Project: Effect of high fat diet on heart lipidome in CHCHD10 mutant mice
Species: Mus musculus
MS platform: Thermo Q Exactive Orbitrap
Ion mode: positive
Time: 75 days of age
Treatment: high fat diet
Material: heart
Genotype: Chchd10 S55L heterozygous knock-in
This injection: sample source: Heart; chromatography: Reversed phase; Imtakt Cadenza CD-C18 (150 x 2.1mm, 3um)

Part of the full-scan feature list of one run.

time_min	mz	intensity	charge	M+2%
21.75	363.2889	5.2e5	-	-
21.75	605.5829	4.7e5	-	-
21.77	670.5765	4.0e6	1	-
21.77	385.2734	2.0e6	1	-
21.77	671.5500	8.7e5	-	-
21.77	892.6759	5.0e5	1	-
21.77	745.5956	3.4e5	-	-
21.77	353.3048	3.3e5	-	-
21.79	626.5718	3.0e6	1	9
21.79	646.5770	1.5e6	1	-
21.79	675.5321	1.5e6	1	-
21.79	651.5322	8.1e5	1	-
21.79	591.5344	7.4e5	1	-
21.79	691.5051	5.5e5	1	-
21.79	676.5861	4.8e5	1	-
21.79	647.5020	4.1e5	1	-
21.79	600.5559	4.0e5	-	-
21.79	605.5130	4.0e5	1	-
21.79	673.5172	3.3e5	1	-
21.79	327.2890	3.3e5	-	-
21.81	652.5875	2.4e6	1	-
21.81	631.5273	2.0e6	1	14
21.81	766.6555	1.6e6	1	-
21.81	657.5431	1.2e6	-	-
21.81	389.3048	9.8e5	1	-
21.81	850.6732	7.2e5	1	-
21.83	666.6391	3.2e6	1	11
21.83	688.6213	1.1e6	1	-
21.83	792.6709	9.8e5	1	-
21.83	771.6107	4.3e5	1	-
21.85	580.6392	1.9e6	1	11
21.85	810.6827	3.7e5	1	-
21.85	740.6156	2.9e5	1	-
21.85	1146.3467	2.7e5	1	-
21.87	596.5980	3.2e6	1	9
21.87	618.5793	7.4e5	1	-
21.87	786.6347	4.3e5	-	-
21.87	737.5480	3.0e5	-	-
21.89	640.6235	2.7e6	1	21
21.89	716.6187	2.2e6	1	15
21.89	721.5738	1.0e6	1	12
21.89	802.6323	9.5e5	1	20
21.89	852.6478	8.2e5	-	-
21.89	662.6054	7.9e5	1	-
21.89	714.6041	6.8e5	-	-
21.89	678.6031	6.4e5	1	-
21.89	824.6143	2.7e5	1	-
21.91	695.5582	5.3e6	1	13
21.91	711.5324	1.1e6	1	14
21.91	660.6296	8.8e5	1	-
21.93	655.5662	4.1e6	1	-
21.93	672.5926	3.4e6	1	-
21.93	677.5477	2.6e6	1	-
21.93	709.7174	7.1e5	1	-
21.93	637.5560	6.4e5	-	-
21.93	832.6760	5.0e5	1	-
21.93	693.5190	4.8e5	1	-
21.93	674.5777	4.7e5	-	-
21.93	682.6109	3.9e5	1	-
21.93	652.6332	3.4e5	1	-
21.95	653.5480	2.3e6	1	-
21.95	858.6929	5.5e5	1	-
21.97	648.5922	1.8e6	1	12
21.97	808.6498	3.4e5	-	-
21.97	628.5515	3.2e5	-	-
21.99	812.6969	5.9e6	1	15
21.99	818.7182	2.0e6	1	-
21.99	721.7174	8.9e5	-	-
21.99	678.6503	6.2e5	1	-
21.99	850.6543	5.3e5	1	-
21.99	736.7351	5.2e5	1	-
21.99	598.5912	4.0e5	1	-
21.99	741.5724	3.0e5	1	-
22.01	829.7152	4.8e6	1	11
22.01	794.6862	1.6e6	1	18
22.01	666.6855	1.0e6	1	13
22.01	851.6974	6.5e5	-	-
22.01	651.6495	4.0e5	-	-
22.01	632.6330	2.9e5	-	-
22.03	680.7023	3.9e6	1	12
22.03	387.2891	6.0e5	1	-
22.03	652.6737	5.2e5	1	-
22.03	361.2734	4.7e5	-	-
22.03	856.7144	3.9e5	1	-
22.07	906.2586	4.8e6	1	77
22.07	601.5186	5.9e5	1	-
22.07	831.7030	5.9e5	1	-
22.07	680.5851	4.7e5	1	-
22.09	1028.7891	1.9e6	1	31
22.09	804.6831	1.8e6	1	-
22.09	1033.7439	9.2e5	1	27
22.09	550.5561	5.9e5	1	-
22.09	756.5365	5.5e5	1	-
22.09	706.5980	4.6e5	1	-
22.09	742.6339	4.2e5	-	-
22.09	758.3823	4.1e5	-	-
22.09	708.6500	3.1e5	-	-
22.11	367.3204	3.9e6	1	-
22.11	687.5323	2.4e6	1	17
22.11	774.3557	8.5e5	1	-
22.11	1059.7589	5.4e5	-	-
22.11	1142.8212	3.4e5	1	-
22.11	704.5059	2.9e5	-	-
22.11	911.7299	2.7e5	-	-
22.13	649.5752	1.7e6	1	16
22.13	753.4276	1.4e6	1	-
22.13	635.5009	1.0e6	1	-
22.13	730.5193	9.1e5	1	-
22.13	713.5289	3.2e5	-	-
22.13	703.5001	2.8e5	-	-
22.13	907.7785	2.7e5	-	-
22.15	661.5163	4.8e6	1	14
22.15	313.2733	4.4e6	1	-
22.15	623.5611	3.9e6	1	8
22.15	674.6068	2.1e6	1	16
22.15	1054.8044	1.2e6	1	39
22.15	679.5626	1.1e6	1	-
22.15	813.6834	7.8e5	1	-
22.15	682.6347	5.9e5	1	-
22.15	597.5446	5.6e5	1	-
22.15	575.5034	3.5e5	-	-
22.15	808.6187	2.9e5	-	-
22.15	638.6078	2.7e5	-	-
22.17	657.5800	4.2e6	1	9
22.17	603.5330	3.4e6	1	-
22.17	692.6644	1.4e6	1	14
22.17	706.6809	1.2e6	1	-
22.17	598.5770	7.5e5	1	-
22.17	1060.7627	4.4e5	-	-
22.19	749.7486	3.1e6	1	13
22.19	686.5844	2.6e6	1	-
22.19	735.7329	2.4e6	1	-
22.19	697.5735	2.1e6	1	-
22.19	589.5552	1.8e6	1	10
22.19	537.5227	1.7e6	1	-
22.19	786.6374	9.8e5	1	-
22.19	555.5347	9.0e5	1	-
22.19	612.6074	8.2e5	1	-
22.19	675.5893	3.5e5	1	-
22.19	282.2788	3.3e5	-	-
22.21	654.6387	1.2e6	1	-
22.21	754.6544	6.8e5	1	-
22.21	365.3048	4.8e5	-	-
22.21	610.6119	4.4e5	1	-
22.21	395.3519	3.0e5	-	-
22.21	868.6777	2.8e5	1	-
22.23	846.6940	3.3e6	1	20
22.23	872.7093	2.7e6	1	16
22.23	806.6858	6.0e5	1	-
22.25	723.7330	5.0e6	1	14
22.25	709.7174	3.7e6	1	12
22.25	660.5687	3.1e6	1	-
22.25	666.6482	2.0e6	1	-
22.25	586.5918	1.6e6	1	9
22.25	680.6657	1.5e6	1	-
22.25	780.6702	7.3e5	1	28
22.25	580.6024	6.8e5	1	-
22.25	369.3361	5.7e5	-	-
22.25	264.2682	5.5e5	-	-
22.25	672.5916	4.8e5	-	-
22.25	894.6942	3.7e5	-	-
22.25	674.6426	3.0e5	-	-
22.25	713.5491	2.8e5	-	-
22.26	695.7001	1.2e6	1	-
22.26	760.6204	5.0e5	1	-
22.26	722.7208	4.1e5	-	-
22.26	1006.7818	3.8e5	1	-
22.28	843.7311	1.9e6	1	22
22.28	788.6510	3.2e5	-	-
22.28	809.6989	3.2e5	-	-
22.30	824.6546	3.1e6	1	21
22.30	755.5889	3.6e5	-	-
22.30	846.6365	3.2e5	1	-
22.32	624.5930	6.5e5	1	-
22.32	898.7246	3.8e5	1	-
22.32	767.6322	3.4e5	-	-
22.34	749.5474	2.3e6	1	-
22.36	980.2778	2.2e6	1	89
22.36	771.6032	8.5e5	1	-
22.36	765.5226	6.6e5	1	-
22.36	906.7739	4.7e5	-	-
22.36	645.4888	3.0e5	1	-
22.36	685.5738	2.7e5	-	-
22.38	768.6709	9.8e5	1	-
22.38	1036.7667	4.4e5	1	-
22.40	680.6181	2.0e6	1	-
22.40	794.6877	9.5e5	1	-
22.40	793.5563	5.5e5	-	-
22.40	627.5704	5.5e5	-	-
22.40	1014.7866	5.2e5	-	-
22.40	385.2732	5.2e5	-	-
22.40	982.7842	4.2e5	-	-
22.40	932.7902	3.9e5	-	-
22.40	659.5585	3.6e5	-	-
22.40	1035.7596	3.0e5	-	-
22.40	660.9526	2.7e5	-	-
22.42	597.4876	5.8e6	1	-
22.42	651.6474	3.4e6	1	-
22.42	654.6028	2.6e6	1	-
22.42	830.6616	1.2e6	1	-
